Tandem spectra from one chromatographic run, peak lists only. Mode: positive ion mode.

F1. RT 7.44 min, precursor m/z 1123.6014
short (≤ 5 %) | 539.3728,472.2899,373.1730
medium (5–20 %) | 927.4838,781.4327,669.3950,654.3716,585.3311,584.3303,541.2872,512.2930,511.2917,473.2401,455.2725,455.2296,454.2306,427.2723,394.2279,393.2255,355.1672,327.1779,314.1841,296.1689,245.1145,244.1289,227.1052
tall (> 20 %) | 780.4323,653.3723,652.3687,583.3248,540.2888,539.2870,472.2400,392.2159,344.1835,295.1664

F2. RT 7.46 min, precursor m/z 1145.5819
short (≤ 5 %) | 1031.1298,927.4933,832.3683,802.9056,781.4284,721.2313,660.2961,654.2966,653.3744,653.2728,652.3590,595.3271,583.3196,579.2810,540.1807,539.2833,497.0995,494.3069,481.1439,455.2528,429.2254,390.1668,366.1559,360.1820,345.1831,344.1844,331.1543,315.1132,245.1044,244.1301,243.1391,229.1559,216.1012,194.1034,182.0422
tall (> 20 %) | 1145.5844

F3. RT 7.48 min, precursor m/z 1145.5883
short (≤ 5 %) | 1141.5022,1086.5381,1046.5117,820.2970,781.4394,741.2781,706.2426,696.2482,653.3735,652.3806,652.2918,617.2958,612.2198,584.3334,583.3580,583.3273,565.1909,540.2988,540.1795,539.2807,486.2784,397.2138,392.2124,360.1807,345.1854,344.1820,326.2066,301.0557,271.1451,246.1221,245.1111,230.1163,229.1558,213.1370,203.1041
tall (> 20 %) | 1145.5841

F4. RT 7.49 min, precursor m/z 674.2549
short (≤ 5 %) | 345.1698,325.1366,317.1133,298.1221,296.1278,294.1379,284.1233,261.1240,261.0841,251.1752,247.1257,230.1589,230.1137,216.0968,214.1238,211.1402,199.1078,183.1486,167.0835,158.0981,132.1017
medium (5–20 %) | 360.1938,245.1364,244.1279,236.0957,233.1308,229.1545,226.1201,217.0806,157.0957,155.0836,116.0689
tall (> 20 %) | 333.1497,332.1459,235.0908,185.0910

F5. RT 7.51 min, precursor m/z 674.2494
short (≤ 5 %) | 545.2891,411.2299,401.1790,400.1990,360.1907,343.1139,328.1139,253.0789,230.1100,156.0813
medium (5–20 %) | 427.1547,365.2030,333.1530,298.1206,284.1194,255.1177,245.1169,245.0740,244.1386,243.1383,241.1147,236.0972,233.1350,229.1565,217.1244,211.1406,185.0578,169.1343,157.0970,148.0574,120.0787,116.0728,97.0806
tall (> 20 %) | 332.1467,235.0914,185.0913

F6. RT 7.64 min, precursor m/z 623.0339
short (≤ 5 %) | 559.0139,478.9753,353.9560,352.9413,349.9618,333.9467,329.9533,287.9465,125.9892
medium (5–20 %) | 541.0073,457.9830,415.9686,413.9743,395.9628,373.9621,351.9571,331.9524,289.9419,269.9351
tall (> 20 %) | 623.0284,558.0139,540.0026,477.9862,475.9888,455.9861,393.9679

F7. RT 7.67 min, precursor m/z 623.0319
short (≤ 5 %) | 559.0148,416.9583,411.9827,395.9672,391.9715,373.9646,353.9551,333.9527,329.9592,311.9467,291.9418,287.9460,269.9391
medium (5–20 %) | 541.0065,478.9803,457.9795,455.9859,415.9724,413.9761,351.9604,331.9523,289.9412
tall (> 20 %) | 623.0300,558.0152,540.0051,477.9896,475.9938,393.9699

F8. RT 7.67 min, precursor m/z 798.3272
short (≤ 5 %) | 780.3001,596.2122,575.2206,557.2117,541.1984,469.2457,460.1902,459.1266,441.1573,438.1968,412.1971,392.2181,360.2168,344.1828,342.1837,298.1567,296.1747,283.1183,245.1237,244.1335,230.1519,226.1186,217.1261,215.1479,199.1065
medium (5–20 %) | 736.3365,711.2938,574.2161,556.1956,528.2082,437.1928,372.1500,230.1096,229.1556
tall (> 20 %) | 798.3301,459.1887

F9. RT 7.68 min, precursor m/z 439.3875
short (≤ 5 %) | 319.1196,254.1245,237.1040,224.1141,209.1212,188.1507,183.1475,183.0811,159.0823,97.1040
medium (5–20 %) | 382.3150,362.3098,336.3210,334.3055,325.1518,309.0983,303.1159,281.0933,280.1387,263.0845,244.1269,237.1255,235.1815,235.0924,229.1484,180.0382,121.0980,116.0716,113.0833,105.0679,95.0903
tall (> 20 %) | 439.3877,437.1934,381.3217,380.3149,265.2530

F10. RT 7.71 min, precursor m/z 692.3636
short (≤ 5 %) | 646.3143,566.2362,561.2656,453.1964,448.2076,417.2018,343.1463,342.1591,335.1511,285.1985,285.1104,274.1384,274.1031,245.1124,217.0950,211.1415,199.1092,182.0835,120.0794,116.0694
medium (5–20 %) | 581.2869,580.2806,567.1936,495.2603,450.2015,437.1947,432.2071,382.1645,344.1805,332.1441,324.1544,244.1347,229.1498,197.1241
tall (> 20 %) | 692.3620,579.2759

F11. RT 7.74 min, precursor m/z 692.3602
medium (5–20 %) | 581.2839,579.2115,567.2049,496.2606,453.1963,437.1850,432.2053,397.1984,382.1707,379.2202,336.1780,316.1413,293.0983,263.1359,261.0753,259.1054,245.1788,245.1096,235.0885,230.1144,229.1532,227.1061,217.1190,217.0762,215.1355,201.1173,185.0919,170.0624,161.0925,148.0629,120.0797,116.0664
tall (> 20 %) | 692.3514,580.2703,579.2703,332.1443

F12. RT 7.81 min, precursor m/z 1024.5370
medium (5–20 %) | 1024.5292,827.4253,781.4349,696.2390,624.3654,542.2842,512.2905,496.2726,486.2634,456.2548,455.2613,427.2718,375.1711,373.1682,342.1804,338.1392,314.1877,296.1676,284.1274,244.1290,230.1167,229.1517,209.0966
tall (> 20 %) | 780.4267,653.3713,652.3707,584.3248,583.3217,540.2953,539.2870,511.2892,393.2182,392.2174,355.1623,295.1653,245.1130

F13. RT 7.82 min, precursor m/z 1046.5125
short (≤ 5 %) | 801.3313,766.3706,680.3260,676.2552,589.3016,522.2917,505.2507,497.1970,459.1358,453.1970,441.2650,439.2868,428.2156,385.2051,332.1485,319.1048,318.1486,314.1916,286.1407,245.1294,245.1019,222.0830,211.1384,210.0813,155.0801,104.1067,104.0587
medium (5–20 %) | 653.2693,583.3183,344.1854,283.1391,246.1162,244.1273,231.1010,229.1492
tall (> 20 %) | 1046.5112

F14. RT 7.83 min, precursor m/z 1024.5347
medium (5–20 %) | 827.4388,781.4377,696.2308,670.3993,629.2397,624.3648,512.2835,486.2666,397.2068,374.1788,373.1670,356.1398,343.1827,342.1800,315.1945,296.1678,230.1165,229.1527,209.0869,181.1014,148.0578
tall (> 20 %) | 780.4243,653.3691,652.3687,584.3288,583.3215,540.2891,539.2845,511.2909,455.2672,393.2243,392.2168,355.1562,314.1859,295.1646,245.1131

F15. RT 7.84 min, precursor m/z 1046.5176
short (≤ 5 %) | 1042.5431,849.4265,715.2925,682.3245,624.2606,621.2408,603.3154,593.2449,584.3228,583.3260,576.2654,564.2878,470.2103,470.1754,440.2460,392.2146,376.1663,373.1722,355.1596,344.1840,332.1377,327.1637,293.1135,287.0726,286.1342,274.1046,269.1506,261.1355,244.1250,234.1138,200.0598,197.1230
medium (5–20 %) | 696.2313,333.1454,245.1118
tall (> 20 %) | 1046.5187

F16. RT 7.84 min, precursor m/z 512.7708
medium (5–20 %) | 510.2651,487.2742,486.2685,469.2270,456.2731,455.2657,393.2267,392.2102,364.2204,355.1691,342.1878,330.2083,307.1157,297.1582,283.1311,270.1029,257.1475,255.1388,254.1013,244.1303,243.1338,230.1121,229.1521,228.1024,227.1063,209.0945,205.0979,188.0736,148.0551,126.0537,120.0797,113.0726,102.0535
tall (> 20 %) | 295.1664,245.1143,217.1328

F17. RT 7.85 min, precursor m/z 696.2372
medium (5–20 %) | 653.3442,651.3278,623.0330,585.3327,568.1904,540.0188,521.1996,437.2471,437.1882,434.1877,366.1241,364.2218,354.1279,326.2122,324.1520,284.1246,244.1267,240.0609,237.1178,230.1655,230.1157,229.1586,228.1303,223.1087,217.1446,203.0950,197.1287,182.0916,170.0746,169.1296,157.1393,115.0912
tall (> 20 %) | 696.2335,622.0289,567.1917,453.1907

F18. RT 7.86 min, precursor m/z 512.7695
medium (5–20 %) | 511.2210,511.1748,486.2793,472.2921,455.2602,392.2189,367.1593,358.2125,349.1900,296.1726,287.0946,285.0873,284.1412,283.1293,263.1006,246.1171,244.1262,241.1546,233.1594,229.1542,226.1178,225.1242,215.1364,199.1058,197.1293,195.1152,181.0947,170.1194,155.0815,153.1073,148.0619,120.0812
tall (> 20 %) | 342.1739,295.1637,245.1163,217.1378

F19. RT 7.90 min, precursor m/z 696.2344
medium (5–20 %) | 694.2834,678.2324,622.0283,584.3134,568.2197,568.1893,563.2432,455.2736,454.2015,395.1757,369.1665,368.0694,366.2370,354.1278,324.1494,322.1196,283.1218,272.0719,266.1170,264.1221,245.1225,245.0760,244.1266,243.1147,230.1138,229.1162,227.1006,213.1207,203.0985,189.0877,120.0811,116.0668
tall (> 20 %) | 696.2375,567.1909,453.1966,229.1555

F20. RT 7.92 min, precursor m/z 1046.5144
short (≤ 5 %) | 918.4432,850.4072,849.4130,698.2504,686.3232,655.2665,654.2420,629.2451,612.2929,583.3219,561.2195,540.2749,486.7142,475.1869,455.2713,426.1315,416.2288,402.1794,367.1457,346.1737,344.1843,336.1194,332.1569,328.1644,323.1219,321.1808,317.2737,298.0892,295.1663,286.1703,273.1195,245.1195,244.1280,235.1217,229.1558
tall (> 20 %) | 1046.5128

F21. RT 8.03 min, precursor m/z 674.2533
short (≤ 5 %) | 414.1883,414.1454,346.1514,342.0939,320.1189,316.1888,311.1075,302.1323,297.0995,284.1142,275.0640,268.1202,253.0927,244.1286,240.0968,233.1263,230.1063,229.1172,226.1172,226.0862,215.1453,197.1260,187.1028,167.0783,116.0694
medium (5–20 %) | 343.1154,333.1556,315.1162,314.1339,245.1196,235.0915,229.1542,157.0948,148.0592
tall (> 20 %) | 332.1440,185.0910

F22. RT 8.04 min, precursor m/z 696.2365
medium (5–20 %) | 568.1730,479.1691,466.1980,454.2073,435.2030,425.2571,420.1465,410.1279,399.1892,367.1738,354.1273,324.1522,321.1566,315.0888,312.1885,312.0919,293.1159,257.1150,252.0159,246.1252,244.1303,244.1048,223.0986,217.1346,211.1347,169.0533,148.0616,137.0777,107.0882
tall (> 20 %) | 696.2325,622.0264,567.1958,453.1890,328.1511,229.1568,203.1026

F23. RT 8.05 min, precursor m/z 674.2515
short (≤ 5 %) | 426.1943,372.0951,367.1657,358.1993,356.1779,338.0994,319.1585,303.1599,292.1207,287.1394,284.1047,265.1199,245.1347,244.1308,244.0914,243.1385,236.0978,220.1090,215.1363,189.0859,159.0885,158.0963,129.1038
medium (5–20 %) | 333.1526,315.1193,314.1364,302.1345,297.1252,296.1249,275.0732,157.0907,136.0742,132.0977
tall (> 20 %) | 332.1451,235.0924,185.0913

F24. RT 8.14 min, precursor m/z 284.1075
short (≤ 5 %) | 255.1393,200.0940,198.0703,192.0934,182.9772,165.0129,121.9631,121.0993,121.0590
medium (5–20 %) | 282.1555,257.1115,249.1215,239.0937,238.0946,214.0684,208.0842,204.0609,196.0926,195.1144,186.0735,140.0497,138.0527,109.0763,105.0758,97.0999
tall (> 20 %) | 213.0639,185.0696,167.0570

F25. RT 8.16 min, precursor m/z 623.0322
short (≤ 5 %) | 373.9630,353.9528,329.9588,290.9241
medium (5–20 %) | 541.0048,478.9873,457.9791,415.9703,413.9743,393.9726,351.9558,331.9515,291.9378,289.9415
tall (> 20 %) | 623.0290,558.0144,540.0039,477.9875,475.9895,455.9839

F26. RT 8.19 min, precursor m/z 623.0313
short (≤ 5 %) | 559.0189,478.9850,349.9655,333.9510,329.9559,292.9218,290.9276,287.9478,269.9386,204.9725
medium (5–20 %) | 541.0078,457.9838,415.9724,413.9759,395.9662,353.9544,351.9595,331.9537,291.9384,289.9423
tall (> 20 %) | 623.0309,558.0164,540.0040,477.9882,475.9915,455.9869,393.9709

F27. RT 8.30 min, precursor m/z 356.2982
short (≤ 5 %) | 335.6843,315.2743,293.1475,281.0860,255.0932,251.1514,223.1009,213.0728,212.1330,189.0645,181.1397,178.0880,170.0998,161.0980,154.0606,150.0684,149.0648,132.0963,125.0701,97.0468
medium (5–20 %) | 328.1094,311.1416,311.0961,284.0816,283.1057,229.0576,210.1104,183.0569,155.0624,137.0641,133.0683,119.0502,99.0231,96.9988
tall (> 20 %) | 310.0976,282.1019

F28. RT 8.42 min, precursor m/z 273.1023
short (≤ 5 %) | 256.2578,254.2447,229.1002,226.1409,199.0394,194.1163,190.1025,189.1140,187.0798,181.0735,168.0699,160.0601,155.0703,154.0647,144.0646,135.0913,133.0404,126.0489,106.0865,99.0510,95.0486
medium (5–20 %) | 258.0761,230.1363,213.0624,202.0870,191.0839,186.0694,184.0738,182.0831,159.0920,146.0268,140.0508,105.0308
tall (> 20 %) | 273.1001,185.0699,167.0579

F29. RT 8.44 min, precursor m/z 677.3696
short (≤ 5 %) | 675.3367,618.3373,558.2411,509.2097,506.3454,490.2071,456.1957,437.1842,431.1575,397.1468,394.1956,365.2347,333.1462,329.1909,325.1089,320.1591,299.1746,287.1759,273.1647,247.1701,245.0827,235.0963,229.1150,227.1118,213.0895,193.9947,185.0896,157.0955
medium (5–20 %) | 516.3359,515.3160,454.1823,426.1925,341.1143,332.1444,244.1268
tall (> 20 %) | 677.3723

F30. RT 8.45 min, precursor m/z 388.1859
medium (5–20 %) | 342.1799,324.1699,306.1208,291.1470,273.0925,230.0980,215.0834,211.0763,200.1105,194.0566,188.0698,185.0775,183.1393,182.0781,180.1028,180.0786,177.1618,172.0123,171.0109,165.0996,159.0901,158.0966,157.0976,149.0695,146.0606,142.0625,138.0105,136.0771,133.0666,130.0636,129.0685,110.0978
tall (> 20 %) | 229.0959,184.0748,183.0950,156.0786

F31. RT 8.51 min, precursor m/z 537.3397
short (≤ 5 %) | 493.1832,379.1585,373.2049,344.1719,336.2137,319.0929,291.1610,275.0673,249.1035,237.1103,234.1331,212.1028,177.0602,139.0464,125.0667,95.0830
medium (5–20 %) | 535.3870,417.2025,387.1649,358.1259,356.0786,282.2869,260.1303,250.1065,249.1965,245.0796,241.0760,239.1845,231.1136,229.1553,216.0845,210.2213,206.0623,164.0726,141.0601
tall (> 20 %) | 537.3403

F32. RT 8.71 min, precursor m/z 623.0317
short (≤ 5 %) | 559.0181,478.9894,416.9613,395.9670,373.9663,333.9505,329.9579,311.9447,291.9417,290.9286,269.9354
medium (5–20 %) | 541.0107,457.9854,415.9747,413.9768,353.9558,351.9602,331.9550,289.9421,245.9380
tall (> 20 %) | 623.0333,558.0182,540.0075,477.9910,475.9943,455.9884,393.9718

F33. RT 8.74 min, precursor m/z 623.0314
short (≤ 5 %) | 478.9874,395.9651,373.9655,353.9575,349.9638,329.9589,311.9484,290.9283,287.9490
medium (5–20 %) | 541.0102,457.9838,415.9740,413.9780,351.9618,331.9527,289.9445
tall (> 20 %) | 623.0326,558.0168,540.0071,477.9897,475.9934,455.9883,393.9725

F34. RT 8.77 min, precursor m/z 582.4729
short (≤ 5 %) | 413.9742,299.1445,258.0836,186.0883,155.0483
medium (5–20 %) | 558.0163,537.2974,472.3129,468.1918,336.1531,328.3163,314.1769,291.0745,285.2939,249.0191,247.9946,229.0782,220.1109,215.1450,213.0519,209.1287,207.0459,188.0716,174.0539,173.1577,162.0479,147.0773,140.0727,132.9891,123.1163,115.0403,102.0887
tall (> 20 %) | 582.4708,369.3545,368.3505,311.2980

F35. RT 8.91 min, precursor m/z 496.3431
short (≤ 5 %) | 494.2213,450.2540,434.2109,415.1920,396.1504,366.1269,354.1287,277.1463,266.0903,265.1074,235.1022,221.1700,221.0947,211.1407,207.0787,202.9874,196.9887,163.1125,157.1739,157.1211,153.1443,128.0308,98.0814
medium (5–20 %) | 349.1545,265.0652,252.1051,185.0798,154.0471,136.0753,104.1044
tall (> 20 %) | 184.0730

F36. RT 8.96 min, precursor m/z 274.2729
medium (5–20 %) | 259.1242,257.0657,256.2604,254.2497,243.1115,230.1464,226.0795,213.0566,194.0783,185.1036,184.0683,176.0880,173.9544,166.1150,164.0005,159.0845,144.0798,132.0685,119.0488,118.0702,104.0693
tall (> 20 %) | 274.2738,184.1005

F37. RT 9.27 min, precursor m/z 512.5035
short (≤ 5 %) | 469.2703,285.0948,275.2730,269.1308,137.0751,116.0686,95.0858
medium (5–20 %) | 311.2908,284.2665,274.2734,257.2651,229.2315,228.2284
tall (> 20 %) | 512.5046,283.2644,256.2632

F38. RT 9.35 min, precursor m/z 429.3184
short (≤ 5 %) | 427.2411,402.1261,387.2179,381.2348,333.0898,307.1227,301.2909,283.2074,271.0934,270.1335,254.1307,254.0733,249.1612,240.0270,239.0429,235.1210,234.0486,221.1689,213.1057,199.0784,195.0033,191.0747,185.0682,182.1276,169.1318,158.0860,156.1001,152.9954,118.0854,115.0512,114.0926,114.0524,112.0776
medium (5–20 %) | 171.0136,137.0723
tall (> 20 %) | 429.3204

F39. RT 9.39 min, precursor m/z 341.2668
medium (5–20 %) | 296.1365,295.1716,294.1668,282.1669,279.1165,279.0705,277.0950,257.0869,241.1111,236.1175,226.0687,225.0612,223.1170,221.0549,215.1421,214.0619,195.1176,194.0916,193.0972,190.0677,186.0693,185.0675,184.0933,181.1015,167.0668,165.0981,153.0964,141.1039,138.0851,125.0801,120.0750,118.0611,112.0378,105.0712
tall (> 20 %) | 341.2690

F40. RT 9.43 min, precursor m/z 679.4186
medium (5–20 %) | 677.9143,677.4824,677.4017,515.2891,427.1929,426.1994,414.1612,409.2323,408.1803,382.1299,368.1462,365.1226,360.1645,358.1066,350.2108,348.1262,341.3056,341.1049,339.2569,326.1768,323.1753,309.2847,305.1454,299.9479,279.1317,272.1049,255.1296,229.1496,225.1097,215.1300,187.0893,184.0789,121.0854,120.0801
tall (> 20 %) | 679.4216,677.3219

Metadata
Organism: Staphylococcus aureus
Mass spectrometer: maXis
Preparation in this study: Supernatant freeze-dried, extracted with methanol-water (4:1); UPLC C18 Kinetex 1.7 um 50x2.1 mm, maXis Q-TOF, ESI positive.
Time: day 9
Treatment: monoculture
Material: culture supernatant
Strain: JE2
Medium: BHI broth, anaerobic
Extract: methanol-water (4:1)
Project: C.acnes and S.aureus BHI coculture
